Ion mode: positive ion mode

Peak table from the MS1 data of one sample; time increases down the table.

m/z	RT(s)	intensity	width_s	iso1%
628.570	989	2.2e1	4	-
490.444	989	1.1e1	5	-
111.524	989	1.0e1	4	-
595.593	990	4.2e1	13	-
536.517	990	3.6e1	14	-
553.549	990	3.2e1	12	-
522.495	990	3.0e1	5	-
561.514	990	2.0e1	7	-
393.305	990	1.3e1	4	-
602.554	990	3.0e1	11	-
674.638	990	2.6e1	5	-
685.630	990	2.1e1	6	-
726.684	990	1.5e1	3	-
544.481	990	1.3e1	5	-
355.282	990	1.2e1	5	-
587.533	991	2.3e1	5	-
184.994	991	2.3e1	6	-
142.097	991	1.1e1	6	-
147.937	991	1.1e1	7	-
619.428	991	9.9e0	6	-
158.972	991	7.1e0	6	-
576.541	991	4.0e1	8	-
591.562	991	3.3e1	21	-
182.191	991	3.1e1	11	-
678.674	991	2.6e1	4	-
170.101	991	1.9e1	6	-
443.336	991	1.3e1	4	-
392.289	991	8.1e0	5	-
632.608	992	4.4e1	8	-
582.593	992	3.8e1	3	-
579.559	992	3.3e1	6	-
574.532	992	2.6e1	5	-
688.652	992	2.4e1	5	-
665.667	992	2.1e1	5	-
532.489	992	2.0e1	10	-
521.485	992	1.7e1	3	-
556.591	992	1.6e1	4	-
136.025	992	1.2e1	4	-
186.992	992	1.2e1	3	-
715.208	992	1.2e1	4	-
567.576	992	2.7e1	5	-
707.681	992	1.8e1	3	-
102.077	992	1.1e1	3	-
173.086	992	6.5e0	4	-
618.592	993	4.4e1	22	-
603.558	993	3.5e1	11	-
605.585	993	2.9e1	6	-
112.020	993	2.7e1	8	-
702.674	993	2.5e1	5	-
543.453	993	1.1e1	5	-
764.748	993	8.1e0	4	-
563.519	993	3.2e1	5	-
567.563	994	3.6e1	6	-
637.636	994	2.7e1	4	-
546.499	994	2.1e1	3	-
520.486	994	1.9e1	7	-
526.429	994	1.7e1	4	-
620.610	994	4.5e1	9	-
564.548	994	4.1e1	9	-
588.542	994	3.7e1	11	-
593.581	994	3.5e1	8	-
544.491	994	2.4e1	5	-
129.992	994	1.7e1	6	-
606.596	995	4.6e1	4	-
619.595	995	3.5e1	12	-
657.616	995	2.3e1	5	-
686.658	995	2.2e1	6	-
625.666	995	1.4e1	6	-
399.312	995	1.4e1	5	-
170.098	995	1.3e1	3	-
171.151	995	1.3e1	3	-
466.438	995	9.1e0	3	-
583.490	995	9.1e0	5	-
676.676	995	3.1e1	7	-
534.499	995	2.4e1	6	-
217.115	995	2.1e1	3	-
111.520	995	6.4e0	8	-
489.407	995	6.1e0	5	-
593.575	996	3.2e1	7	-
551.530	996	2.6e1	3	-
526.526	996	2.4e1	6	-
549.510	996	2.1e1	5	-
650.649	997	3.9e1	9	-
602.570	997	3.8e1	4	-
607.585	997	3.6e1	7	-
649.630	997	3.0e1	5	-
560.515	997	2.9e1	9	-
565.542	997	2.6e1	10	-
587.526	997	1.9e1	9	-
612.185	997	8.1e0	6	-
796.705	997	7.1e0	3	-
579.555	997	3.4e1	6	-
623.618	997	3.2e1	3	-
522.508	997	2.8e1	5	-
635.615	997	2.7e1	3	-
648.640	998	4.4e1	11	-
644.615	998	2.1e1	3	-
301.156	998	1.2e1	6	-
182.198	998	3.4e1	9	-
700.667	998	2.4e1	3	-
540.545	998	2.1e1	4	-
628.593	998	2.1e1	6	-
698.664	998	1.7e1	4	-
685.633	998	1.7e1	5	-
726.695	998	1.1e1	5	-
465.405	998	6.1e0	5	-
604.575	999	4.4e1	7	-
602.561	999	3.4e1	5	-
259.155	999	1.2e1	5	-
167.041	1000	4.6e1	5	-
660.627	1000	3.1e1	4	-
690.676	1000	3.0e1	9	-
674.654	1000	2.7e1	8	-
522.497	1000	2.0e1	3	-
150.026	1000	1.9e1	3	-
443.336	1000	1.6e1	5	-
171.152	1000	1.2e1	5	-
578.552	1000	4.2e1	8	-
273.174	1000	3.4e1	12	-
103.960	1000	2.8e1	12	-
688.670	1000	2.3e1	4	-
584.626	1000	1.6e1	5	-
406.341	1000	1.6e1	4	-
655.585	1000	1.5e1	5	-
664.649	1001	4.2e1	3	-
783.578	1001	4.1e1	3	-
596.624	1001	3.0e1	5	-
548.524	1001	2.8e1	8	-
582.595	1001	4.1e1	4	-
646.616	1001	3.8e1	8	-
562.528	1001	3.6e1	8	-
570.565	1001	2.0e1	4	-
547.494	1001	1.8e1	5	-
489.395	1001	9.1e0	5	-
636.628	1002	4.0e1	3	-
552.552	1002	3.7e1	5	-
666.668	1002	2.9e1	4	-
464.412	1002	1.1e1	7	-
663.455	1002	1.0e1	5	-
157.090	1002	9.7e0	5	-
481.446	1002	7.1e0	5	-
182.990	1002	6.1e0	4	-
635.634	1002	3.2e1	3	-
579.564	1002	2.9e1	5	-
103.962	1002	2.1e1	3	-
520.483	1002	2.0e1	3	-
139.997	1002	1.4e1	7	-
590.562	1003	3.9e1	9	-
596.604	1003	3.5e1	4	-
524.518	1003	3.2e1	7	-
609.606	1003	3.1e1	3	-
540.540	1003	2.9e1	7	-
670.616	1003	2.5e1	7	-
705.675	1003	1.7e1	4	-
486.500	1003	1.2e1	4	-
661.643	1003	2.7e1	7	-
112.016	1003	1.7e1	5	-
528.539	1003	1.6e1	6	-
487.357	1003	1.3e1	4	-
508.492	1004	2.1e1	7	-
576.533	1004	3.6e1	5	-
648.630	1004	3.5e1	4	-
643.594	1004	2.3e1	8	-
105.956	1004	1.2e1	4	-
699.597	1004	1.2e1	6	-
491.433	1004	1.1e1	4	-
566.558	1005	4.3e1	3	-
215.133	1005	1.4e1	10	-
259.156	1005	1.2e1	5	-
526.441	1005	1.2e1	7	-
638.636	1005	4.3e1	7	-
664.687	1005	3.5e1	4	-
607.600	1005	3.3e1	8	-
682.643	1005	1.9e1	5	-
635.614	1006	3.3e1	4	-
710.684	1006	1.6e1	4	-
558.500	1006	1.6e1	6	-
697.651	1006	1.2e1	8	-
385.309	1006	1.0e1	4	-
576.551	1006	4.2e1	10	-
666.684	1006	3.2e1	3	-
583.604	1006	1.7e1	7	-
573.517	1006	1.3e1	4	-
602.561	1007	3.8e1	12	-
550.539	1007	3.7e1	12	-
619.606	1007	3.5e1	4	-
522.496	1007	3.0e1	4	-
538.155	1007	2.5e1	4	-
687.638	1007	1.9e1	4	-
339.347	1007	1.7e1	5	-
494.485	1007	1.3e1	6	-
542.555	1007	1.1e1	4	-
588.552	1007	3.2e1	5	-
652.667	1007	3.0e1	9	-
567.572	1007	2.7e1	5	-
659.628	1007	2.5e1	7	-
628.581	1007	2.5e1	5	-
641.566	1007	1.9e1	5	-
709.627	1007	1.0e1	5	-
694.750	1007	1.0e1	5	-
